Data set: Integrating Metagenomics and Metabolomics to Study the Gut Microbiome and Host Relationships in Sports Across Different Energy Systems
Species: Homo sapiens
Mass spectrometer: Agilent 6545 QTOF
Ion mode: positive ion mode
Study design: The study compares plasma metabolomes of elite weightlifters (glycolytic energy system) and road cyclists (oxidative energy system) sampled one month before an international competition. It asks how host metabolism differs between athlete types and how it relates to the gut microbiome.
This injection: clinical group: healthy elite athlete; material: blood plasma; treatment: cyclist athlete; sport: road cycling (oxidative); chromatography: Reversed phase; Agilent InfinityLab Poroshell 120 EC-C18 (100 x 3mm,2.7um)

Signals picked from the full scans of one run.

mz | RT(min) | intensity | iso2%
778.537 | 12.93 | 1.5e3 | -
166.063 | 12.93 | 1.5e3 | -
691.275 | 12.93 | 1.2e3 | -
115.964 | 12.93 | 1.2e3 | -
796.527 | 12.94 | 3.1e3 | -
606.287 | 12.94 | 2.8e3 | -
259.170 | 12.94 | 2.8e3 | -
613.261 | 12.94 | 2.6e3 | -
607.292 | 12.94 | 2.5e3 | -
279.093 | 12.94 | 1.2e3 | -
574.386 | 12.94 | 1.2e3 | -
405.337 | 12.96 | 2.5e3 | -
167.994 | 12.96 | 1.8e3 | -
816.588 | 12.98 | 1.9e3 | -
395.241 | 12.98 | 1.9e3 | -
860.499 | 12.98 | 1.4e3 | -
473.346 | 12.99 | 3.3e3 | -
705.478 | 12.99 | 1.3e3 | -
920.452 | 12.99 | 1.2e3 | -
575.285 | 13.01 | 6.4e3 | -
468.390 | 13.01 | 6.1e3 | -
884.498 | 13.01 | 1.7e3 | -
59.930 | 13.01 | 1.3e3 | -
796.584 | 13.03 | 2.8e3 | -
607.182 | 13.03 | 2.1e3 | -
84.946 | 13.03 | 1.7e3 | -
118.967 | 13.03 | 1.6e3 | -
661.454 | 13.03 | 1.5e3 | -
277.216 | 13.03 | 1.3e3 | -
406.331 | 13.04 | 1.4e3 | -
121.072 | 13.04 | 1.4e3 | -
889.528 | 13.04 | 1.3e3 | -
445.332 | 13.04 | 1.3e3 | -
282.252 | 13.04 | 1.3e3 | -
232.170 | 13.06 | 4.0e3 | -
463.342 | 13.06 | 3.0e3 | -
617.428 | 13.06 | 3.0e3 | -
635.502 | 13.06 | 1.7e3 | -
59.049 | 13.06 | 1.5e3 | -
341.286 | 13.06 | 1.4e3 | -
485.326 | 13.06 | 1.4e3 | -
312.363 | 13.07 | 8.0e3 | -
820.611 | 13.07 | 1.3e3 | -
512.416 | 13.09 | 7.0e3 | -
619.310 | 13.09 | 2.7e3 | -
573.401 | 13.09 | 2.5e3 | -
311.295 | 13.09 | 2.2e3 | -
105.070 | 13.09 | 1.6e3 | -
253.253 | 13.09 | 1.4e3 | -
336.326 | 13.09 | 1.4e3 | -
85.942 | 13.11 | 3.5e3 | -
249.185 | 13.11 | 2.4e3 | -
517.370 | 13.11 | 1.7e3 | -
908.509 | 13.11 | 1.5e3 | -
185.117 | 13.11 | 1.4e3 | -
773.622 | 13.11 | 1.2e3 | -
786.655 | 13.12 | 8.5e3 | -
464.314 | 13.12 | 5.0e3 | -
473.362 | 13.12 | 4.5e3 | -
830.568 | 13.12 | 4.0e3 | -
538.246 | 13.12 | 3.7e3 | -
505.351 | 13.12 | 3.1e3 | -
447.347 | 13.12 | 2.3e3 | -
540.241 | 13.12 | 2.3e3 | -
880.479 | 13.12 | 2.2e3 | -
310.312 | 13.12 | 2.2e3 | -
221.190 | 13.12 | 1.9e3 | -
781.589 | 13.12 | 1.8e3 | -
135.117 | 13.12 | 1.6e3 | -
465.357 | 13.12 | 1.6e3 | -
311.313 | 13.12 | 1.5e3 | -
263.237 | 13.12 | 1.5e3 | -
165.054 | 13.12 | 1.5e3 | -
101.060 | 13.12 | 1.4e3 | -
479.337 | 13.12 | 1.4e3 | -
746.570 | 13.12 | 1.3e3 | -
299.257 | 13.12 | 1.2e3 | -
464.345 | 13.12 | 1.2e3 | -
279.232 | 13.14 | 6.3e3 | -
281.248 | 13.14 | 4.6e3 | -
529.375 | 13.14 | 4.4e3 | -
360.289 | 13.14 | 3.9e3 | -
904.479 | 13.14 | 3.4e3 | -
247.206 | 13.14 | 2.7e3 | -
809.645 | 13.14 | 2.6e3 | -
165.091 | 13.14 | 1.7e3 | -
177.112 | 13.14 | 1.7e3 | -
323.277 | 13.14 | 1.6e3 | -
421.331 | 13.14 | 1.3e3 | -
461.325 | 13.14 | 1.3e3 | -
817.591 | 13.14 | 1.3e3 | -
885.491 | 13.14 | 1.2e3 | -
556.444 | 13.16 | 5.2e3 | -
121.064 | 13.16 | 4.0e3 | -
485.348 | 13.16 | 3.9e3 | 49
781.616 | 13.16 | 1.3e3 | -
1072.309 | 13.16 | 1.3e3 | -
381.280 | 13.16 | 1.2e3 | -
441.321 | 13.17 | 3.9e3 | -
331.263 | 13.17 | 2.9e3 | -
291.232 | 13.17 | 2.4e3 | -
754.537 | 13.17 | 2.1e3 | -
397.296 | 13.19 | 3.0e3 | -
414.322 | 13.19 | 2.6e3 | -
616.268 | 13.19 | 1.9e3 | -
271.154 | 13.19 | 1.8e3 | -
680.426 | 13.19 | 1.3e3 | -
315.181 | 13.19 | 1.3e3 | -
487.280 | 13.21 | 6.5e3 | -
869.374 | 13.21 | 5.8e3 | -
641.451 | 13.21 | 4.5e3 | -
825.003 | 13.21 | 3.6e3 | -
592.348 | 13.21 | 2.9e3 | -
808.034 | 13.21 | 2.7e3 | -
891.354 | 13.21 | 1.8e3 | -
1005.689 | 13.21 | 1.8e3 | -
227.128 | 13.21 | 1.2e3 | -
550.830 | 13.22 | 7.6e3 | -
623.292 | 13.22 | 7.1e3 | 14
543.345 | 13.22 | 7.0e3 | -
1070.218 | 13.22 | 6.8e3 | -
580.291 | 13.22 | 6.7e3 | 41
812.513 | 13.22 | 6.6e3 | -
258.110 | 13.22 | 6.1e3 | -
125.000 | 13.22 | 5.8e3 | -
535.356 | 13.22 | 5.6e3 | -
1072.716 | 13.22 | 5.6e3 | -
619.294 | 13.22 | 5.5e3 | -
797.037 | 13.22 | 5.4e3 | -
1074.751 | 13.22 | 5.2e3 | -
627.471 | 13.22 | 5.1e3 | -
805.026 | 13.22 | 4.0e3 | -
314.030 | 13.22 | 3.8e3 | -
566.340 | 13.22 | 3.7e3 | 49
1067.210 | 13.22 | 3.5e3 | -
1073.703 | 13.22 | 2.4e3 | -
281.663 | 13.22 | 2.1e3 | -
1067.710 | 13.22 | 1.9e3 | -
316.026 | 13.22 | 1.7e3 | -
1087.185 | 13.22 | 1.6e3 | -
842.982 | 13.22 | 1.5e3 | -
550.387 | 13.24 | 6.0e3 | 28
606.286 | 13.24 | 3.6e3 | -
608.323 | 13.24 | 3.4e3 | -
863.975 | 13.24 | 2.1e3 | -
811.563 | 13.24 | 2.1e3 | -
943.619 | 13.24 | 1.8e3 | -
563.823 | 13.24 | 1.7e3 | -
824.003 | 13.24 | 1.7e3 | -
166.062 | 13.24 | 1.2e3 | -
564.328 | 13.26 | 5.4e3 | -
1092.704 | 13.26 | 2.3e3 | -
843.994 | 13.26 | 2.0e3 | -
809.033 | 13.26 | 1.9e3 | -
645.499 | 13.26 | 1.2e3 | -
643.287 | 13.26 | 1.2e3 | -
688.521 | 13.27 | 2.7e3 | -
756.605 | 13.27 | 1.9e3 | -
925.292 | 13.27 | 1.5e3 | -
613.263 | 13.27 | 1.5e3 | -
927.137 | 13.27 | 1.2e3 | -
646.279 | 13.29 | 7.4e3 | 31
592.470 | 13.29 | 3.3e3 | -
797.589 | 13.29 | 2.3e3 | -
691.276 | 13.29 | 1.2e3 | -
681.933 | 13.29 | 1.2e3 | -
788.670 | 13.31 | 2.4e3 | -
222.113 | 13.31 | 1.3e3 | -
733.610 | 13.31 | 1.2e3 | -
522.356 | 13.32 | 1.6e3 | -
529.373 | 13.32 | 1.6e3 | -
601.472 | 13.32 | 1.4e3 | -
828.552 | 13.32 | 1.4e3 | -
326.398 | 13.32 | 1.4e3 | -
341.287 | 13.36 | 1.9e3 | -
102.955 | 13.36 | 1.7e3 | -
158.154 | 13.36 | 1.6e3 | -
585.375 | 13.36 | 1.3e3 | -
461.325 | 13.37 | 1.7e3 | -
566.456 | 13.37 | 1.4e3 | -
559.396 | 13.37 | 1.2e3 | -
486.380 | 13.39 | 3.1e3 | -
285.243 | 13.39 | 2.8e3 | -
421.331 | 13.39 | 2.1e3 | -
781.603 | 13.39 | 1.5e3 | -
787.710 | 13.39 | 1.3e3 | -
519.405 | 13.39 | 1.2e3 | -
336.327 | 13.40 | 5.6e3 | -
376.319 | 13.40 | 4.5e3 | -
583.325 | 13.40 | 4.3e3 | -
820.596 | 13.40 | 2.0e3 | -
249.185 | 13.40 | 1.4e3 | -
839.631 | 13.40 | 1.3e3 | -
489.354 | 13.40 | 1.3e3 | -
157.049 | 13.40 | 1.3e3 | -
529.350 | 13.42 | 2.9e3 | -
508.341 | 13.42 | 1.8e3 | -
71.086 | 13.42 | 1.6e3 | -
114.091 | 13.42 | 1.2e3 | -
776.575 | 13.44 | 2.3e3 | -
